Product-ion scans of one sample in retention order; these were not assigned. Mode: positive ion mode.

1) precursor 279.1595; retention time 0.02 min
[
149.0232, 1.00
229.9233, 0.08
239.9201, 0.06
220.8880, 0.04
180.8931, 0.03
180.9035, 0.03
141.0955, 0.02
119.1528, 0.02
111.9808, 0.02
]

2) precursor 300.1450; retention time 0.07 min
[
283.1465, 1.00
282.1134, 0.84
240.9683, 0.44
242.0682, 0.23
254.1750, 0.13
276.0708, 0.12
225.2476, 0.12
205.1975, 0.12
272.8674, 0.11
257.9131, 0.10
240.0721, 0.10
272.2050, 0.09
238.0818, 0.07
212.0227, 0.07
229.2763, 0.07
156.8639, 0.06
216.1758, 0.06
242.9419, 0.06
270.2383, 0.05
223.9659, 0.04
279.3211, 0.04
259.0552, 0.03
161.1280, 0.03
]

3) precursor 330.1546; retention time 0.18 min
[
313.0931, 1.00
186.0716, 0.90
311.9186, 0.70
244.9325, 0.37
211.1099, 0.37
145.1443, 0.23
247.9715, 0.19
270.1370, 0.17
301.1622, 0.17
286.0475, 0.13
245.9467, 0.12
271.2293, 0.12
258.1749, 0.12
248.8425, 0.10
198.2024, 0.10
229.1177, 0.10
149.0477, 0.10
272.2561, 0.10
303.0428, 0.10
156.9347, 0.10
129.0402, 0.09
302.0699, 0.09
267.1370, 0.09
273.1300, 0.08
304.1393, 0.08
284.3260, 0.08
209.1919, 0.07
133.0904, 0.06
]

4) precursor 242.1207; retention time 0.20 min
[
225.1104, 1.00
200.0252, 0.90
196.1359, 0.40
224.0526, 0.40
182.0375, 0.32
208.1948, 0.28
183.9381, 0.26
214.1711, 0.26
200.7977, 0.25
154.1855, 0.18
145.1247, 0.14
199.2018, 0.13
198.0425, 0.13
124.0145, 0.11
111.0730, 0.10
114.1066, 0.07
150.1053, 0.07
]

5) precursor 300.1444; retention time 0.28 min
[
283.1084, 1.00
282.1982, 0.85
258.0588, 0.47
241.1663, 0.24
243.2036, 0.23
239.7884, 0.21
211.2504, 0.17
212.9373, 0.13
168.1197, 0.13
201.9771, 0.12
180.7968, 0.12
255.1494, 0.09
268.3061, 0.08
227.1716, 0.07
199.0391, 0.07
256.0029, 0.06
84.0723, 0.06
158.0809, 0.06
96.0656, 0.06
218.9757, 0.06
195.9947, 0.05
167.0891, 0.05
212.1425, 0.04
281.2869, 0.04
258.9263, 0.04
]

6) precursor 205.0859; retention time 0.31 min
[
149.1228, 1.00
146.8754, 0.33
187.0845, 0.30
145.0361, 0.24
109.0966, 0.18
129.1007, 0.18
177.1508, 0.15
164.0287, 0.08
119.0237, 0.07
81.0092, 0.04
95.1145, 0.04
]

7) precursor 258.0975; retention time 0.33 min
[
241.1756, 1.00
240.2354, 0.61
239.1977, 0.46
185.9775, 0.34
197.1312, 0.33
217.0398, 0.32
215.2124, 0.27
148.1040, 0.23
198.2190, 0.20
103.0849, 0.19
155.1050, 0.18
230.2803, 0.18
168.1012, 0.15
200.0494, 0.10
86.1222, 0.07
119.1415, 0.07
83.1095, 0.06
184.1939, 0.06
]

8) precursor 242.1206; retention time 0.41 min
[
224.1752, 1.00
182.1682, 0.85
157.1474, 0.69
225.1891, 0.60
171.2224, 0.52
214.2269, 0.37
206.1373, 0.35
212.1866, 0.32
200.0404, 0.14
166.1999, 0.10
183.1722, 0.10
219.1851, 0.07
198.0953, 0.07
86.0958, 0.05
]

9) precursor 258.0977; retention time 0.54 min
[
241.1664, 1.00
200.1447, 0.28
239.2892, 0.17
174.0056, 0.13
180.1558, 0.13
173.1158, 0.12
196.1606, 0.10
216.2706, 0.08
216.9417, 0.06
227.1713, 0.06
96.1135, 0.06
186.0993, 0.05
229.8599, 0.05
184.0240, 0.05
]

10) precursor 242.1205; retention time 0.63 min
[
224.1056, 1.00
196.1610, 0.62
182.1756, 0.41
157.0262, 0.33
199.9245, 0.30
225.2091, 0.21
210.0923, 0.15
181.0800, 0.11
207.2596, 0.10
201.0962, 0.09
188.0883, 0.08
202.0316, 0.07
155.1717, 0.05
136.9915, 0.05
111.0970, 0.05
166.1038, 0.04
212.1765, 0.04
]

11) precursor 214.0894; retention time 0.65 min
[
196.1440, 1.00
197.1698, 0.89
205.0394, 0.43
154.9012, 0.33
157.0796, 0.32
100.0343, 0.18
197.7898, 0.18
172.0911, 0.17
171.1635, 0.16
130.8627, 0.10
71.0413, 0.09
57.9339, 0.07
137.1238, 0.06
195.0103, 0.06
]

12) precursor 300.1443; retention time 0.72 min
[
283.2090, 1.00
282.0214, 0.93
254.2659, 0.36
242.1118, 0.28
215.0138, 0.19
237.0443, 0.18
183.1603, 0.17
239.9761, 0.14
259.8994, 0.13
264.0724, 0.13
184.1467, 0.12
265.0512, 0.12
262.1836, 0.10
168.1838, 0.09
298.0064, 0.08
238.1801, 0.08
216.1895, 0.07
275.0693, 0.07
129.0787, 0.07
259.0231, 0.06
241.1246, 0.06
106.1013, 0.06
258.0823, 0.06
156.1994, 0.06
276.0960, 0.05
153.1361, 0.04
217.2208, 0.04
]

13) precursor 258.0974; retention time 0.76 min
[
241.2344, 1.00
240.0854, 0.83
187.1979, 0.45
216.0539, 0.36
168.1003, 0.29
186.1865, 0.25
179.0175, 0.25
182.0315, 0.24
198.2039, 0.24
217.0074, 0.21
214.0635, 0.15
213.0461, 0.14
222.9750, 0.14
136.9433, 0.11
232.0038, 0.10
148.0759, 0.10
193.1553, 0.09
198.9120, 0.08
145.1261, 0.07
114.1084, 0.06
]

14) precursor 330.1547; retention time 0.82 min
[
244.9127, 1.00
211.0396, 0.49
186.0311, 0.40
313.1577, 0.24
254.0573, 0.22
272.1623, 0.18
312.0703, 0.16
249.0066, 0.14
270.1010, 0.14
288.0450, 0.13
255.1313, 0.12
145.0783, 0.12
240.1674, 0.10
295.1410, 0.10
164.9705, 0.10
229.0721, 0.09
258.1347, 0.09
177.0950, 0.09
252.1454, 0.08
270.9205, 0.07
269.2012, 0.07
129.0713, 0.06
311.1475, 0.06
266.9826, 0.06
284.0662, 0.06
210.2408, 0.06
169.1725, 0.05
205.0539, 0.05
]

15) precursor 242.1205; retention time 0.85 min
[
196.1642, 1.00
182.1770, 0.83
156.9919, 0.82
182.9861, 0.65
200.1366, 0.45
225.2821, 0.40
106.0919, 0.28
169.2186, 0.19
201.0941, 0.18
210.1958, 0.16
128.9570, 0.13
212.1940, 0.12
161.8841, 0.11
198.2343, 0.09
144.9572, 0.09
138.0120, 0.09
]

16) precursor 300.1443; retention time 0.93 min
[
283.0669, 1.00
282.2162, 0.79
242.0742, 0.39
259.0015, 0.23
272.8079, 0.23
264.2450, 0.19
253.2338, 0.18
240.0851, 0.13
175.1691, 0.13
257.3051, 0.12
214.8036, 0.12
106.1339, 0.11
281.1432, 0.11
206.2653, 0.10
254.1606, 0.10
258.1779, 0.10
145.1767, 0.09
226.2547, 0.08
80.9401, 0.07
272.0970, 0.06
280.0120, 0.06
146.0941, 0.05
222.0444, 0.05
186.9835, 0.04
268.0829, 0.04
]

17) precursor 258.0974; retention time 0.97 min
[
241.1652, 1.00
240.2443, 0.89
258.1003, 0.79
239.0345, 0.55
199.0911, 0.40
186.0194, 0.24
174.0975, 0.22
168.0065, 0.12
213.9175, 0.12
215.2184, 0.12
139.1606, 0.11
111.9871, 0.09
228.1292, 0.08
182.0597, 0.07
111.1128, 0.07
161.9518, 0.07
]

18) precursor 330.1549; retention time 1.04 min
[
313.0561, 1.00
312.2370, 0.96
186.0362, 0.85
207.0259, 0.71
210.9474, 0.68
268.1447, 0.42
244.8817, 0.41
258.1403, 0.40
181.1262, 0.28
270.9026, 0.24
222.1251, 0.23
190.0027, 0.23
129.0633, 0.23
272.0081, 0.19
288.7808, 0.18
145.0900, 0.17
273.0053, 0.17
287.8942, 0.15
252.0570, 0.15
295.1867, 0.14
162.1090, 0.14
201.1069, 0.12
294.0551, 0.12
269.2326, 0.11
171.1819, 0.11
285.2091, 0.11
240.2300, 0.11
187.0657, 0.11
]

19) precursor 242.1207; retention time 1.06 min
[
224.1841, 1.00
196.2224, 0.94
182.0459, 0.72
225.2584, 0.58
198.0018, 0.42
201.0059, 0.42
88.1238, 0.31
156.8387, 0.27
200.1034, 0.23
144.1352, 0.19
183.9947, 0.17
154.9410, 0.16
140.9139, 0.13
189.0855, 0.07
214.1690, 0.05
]

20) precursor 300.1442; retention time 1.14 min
[
283.0807, 1.00
282.1200, 0.91
239.9955, 0.31
256.3081, 0.31
241.0276, 0.29
253.1142, 0.24
214.9698, 0.23
228.9255, 0.23
242.2025, 0.18
254.0937, 0.15
257.0977, 0.12
200.1628, 0.11
258.2420, 0.09
168.1085, 0.07
265.0834, 0.07
283.7801, 0.06
236.0623, 0.06
169.0264, 0.06
144.8759, 0.05
204.9502, 0.04
154.0731, 0.04
129.1097, 0.04
]

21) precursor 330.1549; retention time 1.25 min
[
186.0547, 1.00
211.0129, 0.92
313.0844, 0.90
312.1712, 0.64
244.9784, 0.59
287.2574, 0.59
288.9358, 0.51
253.0915, 0.50
270.1257, 0.36
271.1454, 0.36
145.1792, 0.35
294.2005, 0.34
165.1994, 0.22
207.1790, 0.19
254.0144, 0.19
311.3507, 0.19
273.0780, 0.18
248.1675, 0.17
250.8252, 0.15
257.0950, 0.15
272.1962, 0.15
213.1345, 0.12
175.0229, 0.12
187.1122, 0.12
252.1064, 0.10
249.1227, 0.10
206.0202, 0.10
219.1863, 0.10
]

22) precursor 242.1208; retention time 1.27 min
[
224.2577, 1.00
182.1591, 0.81
200.1265, 0.46
198.1642, 0.41
225.2394, 0.21
156.8978, 0.21
88.1082, 0.08
185.0472, 0.08
80.9543, 0.05
147.1848, 0.05
85.9975, 0.05
]

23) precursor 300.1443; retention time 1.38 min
[
282.1548, 1.00
283.0702, 0.68
255.0119, 0.30
240.0475, 0.27
257.1872, 0.23
242.1400, 0.21
258.7643, 0.14
165.0028, 0.12
186.0131, 0.11
281.2222, 0.11
242.7643, 0.09
178.0522, 0.08
237.2905, 0.07
255.9518, 0.07
214.9575, 0.07
168.0822, 0.06
271.3348, 0.06
119.1264, 0.05
238.0628, 0.05
198.1398, 0.04
199.1510, 0.04
259.8356, 0.04
241.1431, 0.04
212.2390, 0.04
233.2320, 0.04
]

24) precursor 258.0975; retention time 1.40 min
[
240.2714, 1.00
241.1366, 0.79
199.9929, 0.35
220.8787, 0.35
215.2029, 0.32
64.0465, 0.28
121.0241, 0.26
183.0283, 0.20
230.1909, 0.20
239.1453, 0.14
85.0847, 0.14
213.2220, 0.13
185.0590, 0.12
232.1925, 0.12
141.1609, 0.12
212.0183, 0.11
154.1632, 0.10
149.1803, 0.09
219.9707, 0.09
175.0089, 0.08
155.1189, 0.07
171.1342, 0.07
160.0301, 0.06
170.1300, 0.06
]

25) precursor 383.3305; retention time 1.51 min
[
365.1515, 1.00
366.1258, 0.27
322.9318, 0.23
284.8705, 0.16
347.2940, 0.16
247.3000, 0.16
239.1478, 0.13
227.1569, 0.09
175.2183, 0.08
298.9785, 0.08
157.1670, 0.08
323.9747, 0.08
327.0988, 0.08
297.9953, 0.07
213.1645, 0.07
81.1088, 0.05
324.9828, 0.04
128.9523, 0.04
309.1282, 0.04
253.0256, 0.04
267.3312, 0.04
187.2020, 0.04
341.1765, 0.04
159.0317, 0.04
338.9771, 0.04
275.2601, 0.03
272.7202, 0.03
342.0507, 0.03
]

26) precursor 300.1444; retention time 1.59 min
[
283.2070, 1.00
254.2442, 0.30
241.0976, 0.29
259.0759, 0.26
272.8118, 0.21
214.9943, 0.14
242.2505, 0.10
265.1594, 0.09
273.9361, 0.08
236.9885, 0.06
256.1884, 0.06
161.0691, 0.06
289.9847, 0.05
108.0539, 0.04
148.1059, 0.04
211.1704, 0.04
263.2483, 0.03
170.1176, 0.02
]

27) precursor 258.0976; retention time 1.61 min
[
241.0186, 1.00
240.0990, 0.73
215.1733, 0.54
258.0998, 0.47
216.9026, 0.42
170.2059, 0.31
201.2553, 0.27
188.0911, 0.21
124.8414, 0.21
171.1280, 0.16
226.1090, 0.16
223.1703, 0.15
199.9936, 0.13
242.1158, 0.11
230.1071, 0.11
166.1540, 0.10
196.9587, 0.09
190.1541, 0.08
108.0654, 0.08
238.0928, 0.08
]

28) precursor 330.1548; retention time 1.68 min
[
313.0683, 1.00
244.9576, 0.76
270.9233, 0.73
211.0812, 0.68
186.1284, 0.63
312.2113, 0.50
286.0784, 0.44
272.1168, 0.42
248.0537, 0.33
269.9321, 0.30
269.3079, 0.28
215.1736, 0.21
311.1105, 0.19
145.1248, 0.19
259.0560, 0.19
288.7650, 0.18
161.0535, 0.18
252.9303, 0.16
284.2583, 0.16
256.2289, 0.16
258.1446, 0.15
217.1089, 0.14
129.0694, 0.13
249.0422, 0.12
253.9228, 0.12
283.1015, 0.12
242.8901, 0.10
210.1580, 0.08
]

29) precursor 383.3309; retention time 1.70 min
[
383.3269, 1.00
365.1229, 0.83
324.9137, 0.25
247.2207, 0.19
285.0021, 0.16
365.9284, 0.13
163.1924, 0.08
341.0630, 0.08
339.0440, 0.08
161.1957, 0.07
322.9418, 0.07
346.9186, 0.07
211.1602, 0.06
175.0918, 0.06
281.1750, 0.06
201.2148, 0.06
193.1319, 0.06
95.1340, 0.05
324.0164, 0.05
271.2083, 0.05
265.8074, 0.05
374.1703, 0.05
327.1866, 0.04
135.1747, 0.04
250.9537, 0.04
227.2132, 0.04
157.1030, 0.04
302.0563, 0.04
]

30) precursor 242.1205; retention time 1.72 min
[
196.1958, 1.00
199.9867, 0.41
225.1953, 0.38
157.0150, 0.30
224.1671, 0.27
181.9198, 0.26
178.1529, 0.23
215.9866, 0.19
81.0707, 0.13
183.1486, 0.13
155.0743, 0.13
184.0948, 0.11
200.8723, 0.11
142.1687, 0.11
206.0419, 0.09
223.1570, 0.08
164.2042, 0.07
198.0528, 0.06
]

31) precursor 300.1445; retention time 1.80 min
[
283.1709, 1.00
282.0928, 0.70
272.2058, 0.21
240.1674, 0.19
257.3010, 0.18
199.1425, 0.14
277.0634, 0.14
258.2731, 0.12
168.1119, 0.12
81.0132, 0.10
242.2087, 0.10
246.8942, 0.10
281.2822, 0.08
219.0195, 0.08
186.9861, 0.07
254.2636, 0.07
263.8549, 0.05
259.0524, 0.05
242.9345, 0.04
184.1163, 0.04
240.9850, 0.04
82.0266, 0.04
253.2437, 0.04
234.1573, 0.03
196.1720, 0.03
152.1134, 0.03
114.9996, 0.02
]

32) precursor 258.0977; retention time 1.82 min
[
240.1941, 1.00
241.2556, 0.80
217.0641, 0.43
213.1378, 0.34
223.1383, 0.23
75.9036, 0.19
146.1204, 0.18
239.1935, 0.16
231.9288, 0.15
215.1025, 0.15
184.1769, 0.13
218.1925, 0.12
161.1041, 0.12
175.1319, 0.11
172.8649, 0.10
119.0118, 0.09
216.1132, 0.08
141.0435, 0.06
222.1171, 0.06
104.0914, 0.06
194.8560, 0.05
]

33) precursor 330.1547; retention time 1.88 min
[
186.1340, 1.00
313.1374, 0.93
312.1859, 0.86
244.8550, 0.78
311.2222, 0.49
269.9514, 0.35
210.9646, 0.32
272.0938, 0.31
254.0492, 0.30
258.1195, 0.30
193.1952, 0.26
284.2653, 0.23
257.0933, 0.21
281.3387, 0.21
270.8297, 0.20
187.1676, 0.17
212.2235, 0.14
248.0843, 0.14
295.1498, 0.13
252.1293, 0.13
188.0030, 0.12
217.0138, 0.12
273.0039, 0.12
288.2041, 0.11
204.9873, 0.11
206.1204, 0.11
285.9730, 0.10
216.1274, 0.10
]

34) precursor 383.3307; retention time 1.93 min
[
365.2173, 1.00
284.9268, 0.30
323.0023, 0.29
366.2795, 0.14
339.1421, 0.14
327.1655, 0.13
247.2983, 0.10
257.2648, 0.10
301.0705, 0.10
157.1384, 0.09
281.2102, 0.09
253.3054, 0.09
211.0467, 0.08
163.1942, 0.08
337.8078, 0.07
271.1568, 0.07
307.0135, 0.05
320.7471, 0.05
298.9178, 0.05
347.0375, 0.05
177.1353, 0.05
275.2213, 0.04
175.1108, 0.04
312.0040, 0.04
341.8119, 0.04
121.0592, 0.04
355.7615, 0.03
215.0894, 0.03
]

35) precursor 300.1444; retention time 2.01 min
[
282.3036, 1.00
283.1971, 0.68
164.9892, 0.31
241.3008, 0.30
168.1236, 0.27
156.9453, 0.23
242.1435, 0.21
277.0406, 0.20
220.1694, 0.17
229.1486, 0.14
256.9636, 0.13
199.0278, 0.13
243.0302, 0.11
269.0193, 0.10
261.9679, 0.10
256.1657, 0.09
106.1056, 0.07
]

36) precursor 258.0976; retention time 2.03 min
[
239.9028, 1.00
241.2237, 0.84
216.9977, 0.20
186.2060, 0.17
214.0913, 0.14
173.0222, 0.09
113.1084, 0.09
212.1093, 0.08
133.1180, 0.08
152.1561, 0.08
199.1674, 0.08
182.9986, 0.07
199.8330, 0.05
231.0479, 0.04
]

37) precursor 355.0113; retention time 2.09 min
[
308.9879, 1.00
336.9524, 0.96
294.9269, 0.65
293.0314, 0.47
247.0889, 0.18
311.0591, 0.13
318.9644, 0.06
239.1295, 0.05
256.9939, 0.05
103.0972, 0.05
255.1613, 0.04
265.1357, 0.03
281.2537, 0.03
263.3018, 0.03
266.9679, 0.03
175.1777, 0.03
274.8493, 0.03
296.8691, 0.03
295.9516, 0.03
338.2021, 0.03
279.1516, 0.02
]

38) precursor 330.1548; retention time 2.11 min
[
286.9645, 1.00
313.1466, 0.39
186.0667, 0.37
312.2340, 0.32
258.1776, 0.10
272.1066, 0.10
294.2497, 0.09
288.1258, 0.08
164.9760, 0.08
270.1849, 0.07
273.1355, 0.06
289.6902, 0.06
225.1345, 0.06
183.1790, 0.06
248.1113, 0.06
82.1033, 0.06
216.9259, 0.05
295.2664, 0.05
211.2046, 0.05
240.2173, 0.05
273.7748, 0.05
253.1037, 0.04
181.1441, 0.04
266.1180, 0.04
245.0101, 0.04
288.7810, 0.04
303.2004, 0.04
206.2061, 0.03
]

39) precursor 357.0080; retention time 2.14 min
[
311.0480, 1.00
339.0587, 0.79
297.0305, 0.51
295.0197, 0.31
338.3180, 0.22
247.1656, 0.18
309.9559, 0.15
312.9815, 0.14
296.1500, 0.14
312.2841, 0.09
240.9940, 0.09
298.0551, 0.07
299.0435, 0.06
267.0777, 0.05
229.0756, 0.04
314.9992, 0.04
318.8704, 0.04
348.8926, 0.03
240.0220, 0.03
259.0908, 0.03
321.0365, 0.03
340.1037, 0.03
293.9302, 0.02
348.2561, 0.02
254.2812, 0.02
288.2101, 0.02
]

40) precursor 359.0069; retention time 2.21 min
[
341.0430, 1.00
313.0932, 0.48
340.1801, 0.35
342.1903, 0.32
299.0365, 0.26
312.0422, 0.17
239.0832, 0.12
297.0453, 0.11
323.3293, 0.10
314.1082, 0.10
242.9537, 0.09
315.1751, 0.09
298.0839, 0.08
191.0782, 0.07
257.0813, 0.07
301.0029, 0.07
278.8336, 0.06
327.3031, 0.06
300.0709, 0.06
213.1738, 0.06
296.0454, 0.06
247.0041, 0.05
256.2213, 0.04
324.1525, 0.04
259.0105, 0.04
317.0080, 0.03
185.1418, 0.03
326.3864, 0.03
]

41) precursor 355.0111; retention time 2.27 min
[
337.1271, 1.00
309.0299, 0.76
323.0688, 0.48
336.2474, 0.39
294.9653, 0.37
293.0494, 0.33
296.9276, 0.21
311.1335, 0.14
281.3212, 0.11
247.1766, 0.09
338.1501, 0.09
263.2000, 0.09
228.0783, 0.08
255.0339, 0.08
227.0583, 0.08
235.0988, 0.08
265.3283, 0.06
312.9780, 0.06
338.8975, 0.06
267.0927, 0.06
279.2161, 0.05
290.9323, 0.05
222.9814, 0.05
269.1477, 0.05
239.1327, 0.05
294.2188, 0.05
229.0715, 0.04
183.1191, 0.04
]

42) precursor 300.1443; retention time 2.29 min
[
283.1622, 1.00
282.1686, 0.35
199.0678, 0.12
256.1463, 0.09
272.1393, 0.07
200.0650, 0.07
239.2340, 0.05
243.2674, 0.05
242.1443, 0.05
254.2501, 0.05
240.9938, 0.04
168.1332, 0.04
181.0090, 0.03
285.1558, 0.02
268.2030, 0.02
195.9742, 0.02
280.9577, 0.02
]

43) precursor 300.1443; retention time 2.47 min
[
283.1833, 1.00
282.0594, 0.44
199.0021, 0.44
241.2754, 0.19
256.0772, 0.15
257.2458, 0.13
218.1760, 0.12
227.1430, 0.11
251.0960, 0.11
281.2448, 0.09
291.2372, 0.09
258.2041, 0.08
240.1910, 0.08
228.2344, 0.07
95.1254, 0.07
286.1882, 0.07
200.1285, 0.06
242.2038, 0.06
210.1246, 0.05
245.1035, 0.05
243.0799, 0.04
142.9356, 0.04
271.0761, 0.04
264.2075, 0.04
283.8893, 0.04
268.0641, 0.03
156.9261, 0.03
254.2513, 0.03
]

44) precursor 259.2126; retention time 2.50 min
[
186.0579, 1.00
128.9537, 0.66
187.0594, 0.51
]

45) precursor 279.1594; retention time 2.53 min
[
149.0233, 1.00
128.9535, 0.19
156.9477, 0.02
104.9921, 0.02
]

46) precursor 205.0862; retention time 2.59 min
[
149.1330, 1.00
188.1366, 0.73
187.0323, 0.42
146.8892, 0.17
177.1675, 0.15
161.1308, 0.06
155.1772, 0.05
173.0434, 0.04
133.1773, 0.04
159.1392, 0.04
145.1649, 0.04
119.0074, 0.03
152.1659, 0.03
93.1080, 0.02
]

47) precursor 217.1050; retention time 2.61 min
[
199.1734, 1.00
173.1853, 0.81
155.1245, 0.63
158.0036, 0.36
157.1989, 0.30
128.9791, 0.29
188.9562, 0.17
171.1570, 0.15
110.9845, 0.14
198.1544, 0.11
133.1192, 0.10
130.1229, 0.09
187.8694, 0.05
145.1352, 0.05
127.1650, 0.04
143.1157, 0.04
154.1274, 0.04
182.1811, 0.03
119.0700, 0.03
125.1673, 0.03
]

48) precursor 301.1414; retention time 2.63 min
[
301.1427, 1.00
245.0785, 0.02
269.1361, 0.01
255.1125, 0.01
]

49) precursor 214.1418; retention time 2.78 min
[
197.1971, 1.00
196.2325, 0.79
158.1130, 0.49
195.1254, 0.28
179.0660, 0.26
171.2214, 0.26
88.0970, 0.19
185.1604, 0.08
115.1013, 0.07
161.0151, 0.06
97.0917, 0.06
156.1056, 0.05
173.0197, 0.04
131.0865, 0.04
99.0975, 0.04
109.0875, 0.03
181.0188, 0.03
70.9601, 0.03
154.1420, 0.03
168.1579, 0.03
98.1000, 0.02
181.9799, 0.02
73.0136, 0.02
]

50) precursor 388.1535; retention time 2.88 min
[
371.2019, 1.00
176.1071, 0.87
370.2009, 0.36
360.2187, 0.30
303.0188, 0.19
369.2759, 0.18
359.1341, 0.14
330.3523, 0.13
352.0587, 0.13
306.9949, 0.06
343.9690, 0.06
341.8163, 0.06
302.3570, 0.05
340.7834, 0.05
304.2545, 0.05
148.1472, 0.04
343.0139, 0.04
253.1562, 0.04
329.0174, 0.04
357.8959, 0.04
328.2831, 0.03
226.0467, 0.03
277.0971, 0.03
312.2142, 0.03
356.3044, 0.03
353.1428, 0.03
362.0206, 0.03
283.2706, 0.03
]

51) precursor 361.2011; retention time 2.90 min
[
343.1293, 1.00
325.1777, 0.68
307.1579, 0.54
279.1118, 0.22
289.1454, 0.09
265.1290, 0.06
297.2402, 0.05
300.8748, 0.05
344.0120, 0.04
207.1947, 0.04
146.9855, 0.03
283.1683, 0.03
263.1544, 0.03
281.2103, 0.03
295.0910, 0.03
197.1448, 0.03
267.1665, 0.03
303.1160, 0.03
259.2081, 0.02
]

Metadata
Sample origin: Homo sapiens
Study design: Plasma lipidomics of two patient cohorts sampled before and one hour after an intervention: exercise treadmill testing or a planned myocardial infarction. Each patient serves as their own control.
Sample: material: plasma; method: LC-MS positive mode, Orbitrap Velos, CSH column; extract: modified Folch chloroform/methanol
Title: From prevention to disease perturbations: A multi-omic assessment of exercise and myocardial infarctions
